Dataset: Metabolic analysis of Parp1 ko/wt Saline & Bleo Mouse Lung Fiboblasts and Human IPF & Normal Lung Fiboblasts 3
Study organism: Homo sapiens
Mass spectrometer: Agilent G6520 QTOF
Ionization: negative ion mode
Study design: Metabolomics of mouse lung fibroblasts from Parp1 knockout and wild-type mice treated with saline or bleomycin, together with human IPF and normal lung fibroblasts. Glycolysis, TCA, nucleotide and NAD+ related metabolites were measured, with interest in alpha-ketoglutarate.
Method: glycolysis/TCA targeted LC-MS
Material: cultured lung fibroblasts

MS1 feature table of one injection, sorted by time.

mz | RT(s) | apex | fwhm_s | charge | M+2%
736.274 | 350 | 1.0e3 | 32 | - | -
790.554 | 350 | 7.8e2 | 90 | - | -
187.130 | 352 | 1.9e3 | 12 | - | -
383.143 | 353 | 1.3e3 | 23 | 1 | -
299.004 | 353 | 1.0e3 | 13 | - | -
372.161 | 353 | 7.6e2 | 17 | - | -
235.179 | 354 | 9.0e2 | 56 | - | -
221.120 | 355 | 1.8e3 | 32 | - | -
451.091 | 355 | 1.6e3 | 11 | - | -
121.033 | 355 | 1.6e3 | 136 | - | -
328.107 | 355 | 1.5e3 | 28 | - | -
149.044 | 355 | 1.4e3 | 7 | - | -
115.068 | 355 | 1.4e3 | 12 | - | -
685.600 | 355 | 1.1e3 | 94 | - | -
793.525 | 355 | 9.7e2 | 7 | - | -
159.099 | 355 | 7.7e2 | 14 | - | -
592.253 | 355 | 7.6e2 | 22 | - | -
539.180 | 356 | 3.6e3 | 59 | - | -
830.320 | 356 | 1.4e3 | 66 | 1 | -
406.148 | 356 | 1.2e3 | 44 | - | -
809.276 | 356 | 8.6e2 | 57 | - | -
307.262 | 357 | 8.2e2 | 7 | - | -
198.075 | 358 | 1.4e3 | 21 | - | -
187.126 | 358 | 1.3e3 | 5 | - | -
257.233 | 358 | 9.8e2 | 7 | - | -
174.991 | 358 | 8.8e2 | 37 | - | -
717.286 | 359 | 1.1e3 | 37 | - | -
884.006 | 359 | 7.7e2 | 91 | - | -
132.044 | 359 | 7.5e2 | 16 | - | -
204.085 | 360 | 3.3e3 | 34 | - | -
309.151 | 360 | 1.3e3 | 19 | - | -
385.174 | 360 | 9.5e2 | 40 | - | -
129.091 | 360 | 8.8e2 | 89 | - | -
125.016 | 360 | 8.5e2 | 13 | - | -
469.102 | 361 | 1.7e3 | 24 | - | -
256.095 | 361 | 1.7e3 | 92 | - | -
375.213 | 361 | 7.6e2 | 20 | - | -
298.999 | 362 | 9.8e2 | 30 | - | -
555.271 | 362 | 8.7e2 | 35 | - | -
311.164 | 362 | 7.5e2 | 19 | - | -
244.085 | 363 | 1.8e3 | 40 | - | -
214.000 | 363 | 1.6e3 | 22 | - | -
364.186 | 363 | 1.3e3 | 19 | - | -
357.933 | 364 | 9.3e2 | 15 | - | -
223.019 | 364 | 8.1e2 | 11 | - | -
150.041 | 365 | 2.9e3 | 55 | - | -
283.087 | 365 | 2.6e3 | 60 | - | -
636.186 | 365 | 8.4e2 | 49 | - | -
181.009 | 365 | 7.6e2 | 7 | - | -
551.170 | 366 | 2.5e3 | 99 | - | -
796.265 | 366 | 1.3e3 | 46 | 1 | -
540.186 | 366 | 1.1e3 | 56 | - | -
383.138 | 366 | 9.6e2 | 13 | - | -
377.230 | 367 | 1.6e3 | 59 | 1 | -
149.046 | 367 | 1.4e3 | 39 | - | -
150.933 | 367 | 9.0e2 | 33 | - | -
129.052 | 367 | 8.4e2 | 16 | - | -
808.274 | 368 | 2.5e3 | 92 | - | -
173.116 | 368 | 1.8e3 | 34 | - | -
1176.234 | 368 | 1.1e3 | 33 | - | -
331.262 | 368 | 8.2e2 | 19 | - | -
999.015 | 368 | 7.9e2 | 146 | - | -
634.188 | 369 | 2.0e3 | 107 | - | -
199.169 | 369 | 1.3e3 | 37 | - | -
257.234 | 369 | 9.3e2 | 10 | - | -
187.123 | 370 | 1.0e3 | 12 | - | -
171.100 | 371 | 1.5e3 | 27 | - | -
172.957 | 371 | 8.3e2 | 15 | - | -
601.324 | 372 | 1.8e3 | 69 | - | -
341.109 | 372 | 1.2e3 | 36 | - | -
378.087 | 372 | 1.2e3 | 68 | - | -
305.016 | 372 | 1.0e3 | 15 | - | -
223.139 | 372 | 8.9e2 | 16 | - | -
793.517 | 372 | 8.6e2 | 12 | - | -
208.071 | 373 | 1.0e3 | 26 | - | -
398.118 | 374 | 1.0e3 | 72 | - | -
390.193 | 374 | 7.9e2 | 19 | - | -
217.015 | 375 | 2.8e3 | 13 | - | -
575.164 | 376 | 2.5e3 | 63 | - | -
832.269 | 376 | 1.2e3 | 55 | 1 | -
151.049 | 376 | 8.3e2 | 6 | - | -
168.042 | 377 | 3.3e3 | 100 | - | -
380.252 | 377 | 1.3e3 | 33 | - | -
243.190 | 377 | 7.6e2 | 7 | - | -
428.108 | 378 | 1.8e3 | 74 | - | -
645.301 | 378 | 1.1e3 | 58 | - | -
375.215 | 378 | 1.0e3 | 36 | - | -
635.190 | 378 | 7.5e2 | 23 | - | -
233.118 | 379 | 1.3e3 | 19 | - | -
1063.380 | 379 | 1.2e3 | 74 | - | -
577.159 | 379 | 1.1e3 | 62 | - | -
644.286 | 380 | 8.3e2 | 75 | - | -
621.299 | 381 | 1.8e3 | 17 | - | -
305.020 | 381 | 1.0e3 | 11 | - | -
945.350 | 381 | 8.8e2 | 38 | - | -
128.035 | 382 | 2.3e3 | 74 | - | -
295.073 | 382 | 1.8e3 | 75 | - | -
331.257 | 382 | 7.7e2 | 12 | - | -
479.206 | 383 | 9.4e2 | 18 | - | -
208.071 | 384 | 9.8e2 | 43 | - | -
